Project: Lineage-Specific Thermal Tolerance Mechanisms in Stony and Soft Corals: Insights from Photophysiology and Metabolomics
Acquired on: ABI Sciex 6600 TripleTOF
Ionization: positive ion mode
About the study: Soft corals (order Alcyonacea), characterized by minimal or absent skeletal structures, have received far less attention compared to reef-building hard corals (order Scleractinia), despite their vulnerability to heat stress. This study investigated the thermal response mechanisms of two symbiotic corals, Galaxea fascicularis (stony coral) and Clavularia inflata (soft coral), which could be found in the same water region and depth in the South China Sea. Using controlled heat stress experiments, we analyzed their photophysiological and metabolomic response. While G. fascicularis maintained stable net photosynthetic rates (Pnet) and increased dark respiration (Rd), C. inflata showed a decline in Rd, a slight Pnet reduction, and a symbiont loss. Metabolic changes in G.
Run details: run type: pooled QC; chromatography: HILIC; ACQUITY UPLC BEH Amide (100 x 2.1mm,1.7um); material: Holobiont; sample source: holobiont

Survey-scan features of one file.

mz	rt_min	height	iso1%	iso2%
858.623	2.15	3.7e6	-	-
345.206	2.15	3.1e6	-	-
780.613	2.15	1.9e6	-	-
347.221	2.15	1.8e6	-	-
815.597	2.15	1.8e6	-	-
815.320	2.15	1.7e6	-	-
757.618	2.15	1.6e6	-	-
947.556	2.15	1.4e6	-	-
459.161	2.15	1.2e6	-	-
543.401	2.15	1.2e6	-	-
633.240	2.15	1.1e6	-	-
446.326	2.15	1.1e6	-	-
147.067	2.15	1.0e6	-	-
856.608	2.16	4.7e6	-	-
826.593	2.16	4.3e6	54	-
494.177	2.16	1.8e6	-	-
979.538	2.16	1.5e6	-	-
755.601	2.16	1.3e6	-	-
953.522	2.16	1.2e6	-	-
778.597	2.17	3.2e6	49	-
600.241	2.17	2.9e6	-	-
448.342	2.17	2.3e6	-	-
564.359	2.17	1.4e6	-	-
805.275	2.17	1.2e6	-	-
96.956	2.17	1.0e6	-	-
752.587	2.18	2.8e6	67	-
746.630	2.18	2.1e6	-	-
775.569	2.18	1.6e6	-	-
829.335	2.18	1.3e6	-	-
225.113	2.18	1.1e6	-	-
693.586	2.19	7.7e6	-	-
224.165	2.19	7.3e6	-	-
718.597	2.19	6.3e6	46	-
88.514	2.19	5.3e6	-	-
808.612	2.19	5.1e6	-	-
720.613	2.19	3.6e6	49	-
742.599	2.19	2.5e6	51	-
740.583	2.19	1.8e6	62	-
723.633	2.19	1.4e6	-	-
203.129	2.19	9.8e5	-	-
